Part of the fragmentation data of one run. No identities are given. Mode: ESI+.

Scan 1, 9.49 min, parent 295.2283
295.2302 453
277.2162 1103
237.0842 10000
196.0404 544
195.0364 9473
179.1416 331
152.9890 267
134.9780 523
116.9684 5615
114.9535 210

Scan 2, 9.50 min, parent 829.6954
829.6956 10000
827.0253 81
812.0481 80
812.0042 80
794.7016 106
794.5743 106
769.5798 130
769.5243 156
646.4871 96
618.0305 105
617.9919 195
549.4134 170
508.5212 159
441.9987 118
429.3466 117
413.3373 96
184.0717 581
59.0633 591

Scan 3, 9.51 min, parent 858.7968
841.6915 3538
823.6432 556
799.5260 493
793.5591 589
775.5294 1047
763.4974 783
601.5295 536
599.5025 628
575.5132 1261
575.4939 1442
549.4909 4858
547.4733 10000
521.4568 516
313.2784 507
196.0406 984
195.0360 7320
184.0745 981
116.9689 620

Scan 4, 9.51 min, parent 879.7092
879.7130 10000
819.5702 202
685.5472 9429
685.4384 310
317.2088 338
59.0634 323

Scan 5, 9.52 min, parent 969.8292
934.7967 1659
906.6280 1635
884.6422 2421
884.4763 2017
865.5732 1995
865.4880 1198
445.3600 1145
370.3636 1044
195.0409 569
184.0728 10000
59.0621 834

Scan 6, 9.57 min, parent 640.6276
640.6227 10000
623.3095 207
605.6238 204
605.5339 867
389.0721 161
389.0558 204
384.3494 577
384.3286 1222
383.3334 548
371.0851 200
371.0574 1246
371.0369 120
370.3583 459
339.2797 115
253.0917 655
195.0349 1238
116.9731 135
71.0852 122

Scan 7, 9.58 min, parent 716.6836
716.6852 10000
714.3918 320
699.6210 105
699.6085 512
699.5924 105
698.6496 1053
609.2647 98
609.2455 295
522.5187 182
473.3330 173
429.3094 248
370.3453 153
369.3492 765
356.9805 376
203.1709 114
133.0995 92
107.0866 165
59.0626 715

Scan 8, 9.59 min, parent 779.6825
779.6846 10000
762.6479 97
762.6260 178
744.6243 1945
743.4520 182
732.5820 85
726.6219 209
726.5948 111
492.3533 64
492.3373 119
489.3187 65
474.3319 440
473.3343 97
237.0409 106
222.0474 155
221.0480 267
209.0047 77
59.0632 1257

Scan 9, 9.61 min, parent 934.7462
934.7450 10000
917.7195 1078
899.7000 72
740.6887 83
649.5301 116
647.4978 147
635.4659 116
625.5122 1554
623.5005 3552
621.4967 173
621.4683 76
615.5057 307
613.4805 388
339.2898 311
337.2751 220
59.0635 84

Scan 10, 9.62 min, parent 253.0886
253.0888 1263
195.0364 10000
152.9887 299
134.9785 652
116.9687 7222
114.9530 216
88.9377 303
59.0633 4500

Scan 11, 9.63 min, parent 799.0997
799.1013 2260
605.0736 3105
587.0615 535
411.0447 10000
393.0348 362
217.0178 6616

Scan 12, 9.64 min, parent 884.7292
884.7239 10000
881.9163 102
867.7104 1368
849.7007 293
625.5084 233
611.4679 128
601.5128 90
601.4911 90
599.4890 135
577.5423 97
577.5163 211
575.5007 4116
573.4886 1553
571.4735 141
549.4930 281

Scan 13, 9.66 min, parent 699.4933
699.4927 10000
682.6554 176
664.6527 130
664.6327 964
664.6053 632
617.5161 167
601.5143 3359
579.5490 966
579.5267 2445
447.2316 71
429.2501 209
426.3908 139
370.3557 388
369.3580 97
368.3362 226
314.2767 313
195.0372 141
120.9675 93

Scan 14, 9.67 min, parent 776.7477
776.7419 5034
758.7833 721
758.7360 10000
716.4509 729
575.5052 1504
575.4859 386
533.4735 325
522.5206 639
519.4317 422
509.4456 402
503.4125 727
502.5017 1201
502.4828 681
479.4114 563
477.3846 243
264.2683 2969
236.2348 376
184.0690 211

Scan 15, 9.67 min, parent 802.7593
802.7646 3967
784.7485 10000
601.5183 2081
587.5007 204
547.4655 228
540.5350 296
522.5205 964
520.5043 481
505.4220 419
503.4075 703
502.4961 1588
264.2689 1904
184.0726 432

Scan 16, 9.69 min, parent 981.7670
981.7764 10000
964.7177 6060
921.6094 1398
787.6935 1292
787.6295 1153
787.6083 1592
656.4999 786
503.1132 1075
445.3735 2145
431.0994 797
430.0868 1494
429.3702 3174
429.0935 2496
356.0674 1194
355.0786 1378
341.0233 1705
291.2228 884
281.0510 1589

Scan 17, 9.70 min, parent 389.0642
389.0650 558
371.0524 2152
329.0078 213
195.0363 10000
134.9792 451
116.9685 3035

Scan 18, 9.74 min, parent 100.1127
100.1124 5034
83.0869 6553
55.0571 10000
53.0412 326

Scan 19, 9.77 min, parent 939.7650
936.7259 1440
922.7368 3038
922.7116 715
904.7331 1593
861.5372 691
796.6677 664
745.6367 8959
628.5210 2064
627.5162 1452
626.5048 1473
617.5135 1170
603.5529 712
603.5327 722
511.3998 731
445.3736 2572
445.3564 1224
429.3765 10000
217.0174 1412

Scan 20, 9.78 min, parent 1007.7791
1007.7768 10000
1004.5474 71
947.6968 97
947.5458 276
945.5887 96
922.7000 276
890.6921 89
849.6932 135
813.7594 153
813.6859 232
545.4509 63
446.3872 99
446.3653 208
445.3687 372
430.3754 901
429.3734 1067
195.0386 69
59.0633 340

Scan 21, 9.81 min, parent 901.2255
901.2295 10000
898.7462 789
898.7055 1042
841.6908 890
718.6839 470
613.9037 326
613.8802 1194
612.8911 3821
611.8693 1410
603.5361 431
601.4991 537
597.7833 643
597.7513 1248
596.7760 1981
596.7543 1843
595.7642 642
254.3150 559
253.3152 419

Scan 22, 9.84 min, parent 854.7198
854.7156 10000
837.6982 769
836.7751 482
772.6495 1010
649.6172 177
609.4894 252
601.5187 293
599.5034 972
597.4894 731
575.5000 244
573.4843 183
561.4826 217
559.4666 456
557.4516 318
547.4655 441
545.4563 374
535.4675 1051
533.4500 239

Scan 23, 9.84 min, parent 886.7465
886.7444 10000
869.7148 2590
613.4811 450
599.4979 247
589.4789 176
587.4644 164
577.5176 4919
575.5023 7778
573.4923 221
313.2737 211

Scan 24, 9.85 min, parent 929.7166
929.7146 10000
912.8020 480
912.6954 661
897.7604 676
897.6774 864
894.6488 773
894.5931 446
847.6832 4083
830.8094 487
830.7840 360
818.5540 568
771.6450 469
771.6157 375
663.4242 614
485.3585 7681
468.3566 1428
467.3437 816
445.3697 530

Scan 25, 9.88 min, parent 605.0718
411.0450 7944
217.0184 10000
215.1554 258

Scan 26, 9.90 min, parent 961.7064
961.7068 10000
926.7873 302
917.7518 266
901.7114 284
901.6812 669
875.7007 331
859.6927 257
857.6901 740
797.6655 302
591.4018 361
517.3726 395
517.3528 614
473.3264 725
469.3612 468
467.3503 719
457.3310 2189
431.3179 1664
59.0626 848

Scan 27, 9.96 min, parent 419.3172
402.3691 373
384.3165 364
383.3198 546
359.1556 352
315.0036 1072
314.9799 412
293.1697 796
275.1635 2864
232.9766 284
225.1082 279
195.0360 3003
174.1269 245
149.0219 10000
127.1505 1295
85.1030 1396
71.0894 2111
59.0618 250
57.0743 928

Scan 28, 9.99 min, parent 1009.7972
1009.7912 10000
965.7160 332
965.6674 383
951.7427 912
949.7555 430
949.7227 224
949.6505 380
949.6129 228
929.6817 300
924.7360 300
924.7043 1041
924.6715 225
851.7006 1349
850.7177 383
849.6755 311
815.7324 469
815.6978 275
59.0642 633

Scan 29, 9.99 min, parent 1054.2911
1054.2954 10000
1037.2662 324
796.6703 133
577.1396 161
577.1289 142
503.0988 595
489.0511 156
429.0871 673
415.0327 135
355.0683 1431
341.0125 195
299.0705 139
295.0972 171
281.0493 558
266.9966 143
253.0878 136
221.0821 344
184.0756 237

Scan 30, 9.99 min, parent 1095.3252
1095.3167 10000
1059.7230 258
1029.8068 763
999.8141 334
999.7473 167
995.7084 167
901.7693 833
901.7342 159
901.7111 912
901.6838 635
900.7278 1251
900.6855 345
899.7208 159
849.6669 539
844.7092 307
269.0015 260
195.0369 1600
59.0632 306

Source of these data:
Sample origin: Homo sapiens
Method: positive mode QTOF
Clinical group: healthy control
Material: fasted plasma
Data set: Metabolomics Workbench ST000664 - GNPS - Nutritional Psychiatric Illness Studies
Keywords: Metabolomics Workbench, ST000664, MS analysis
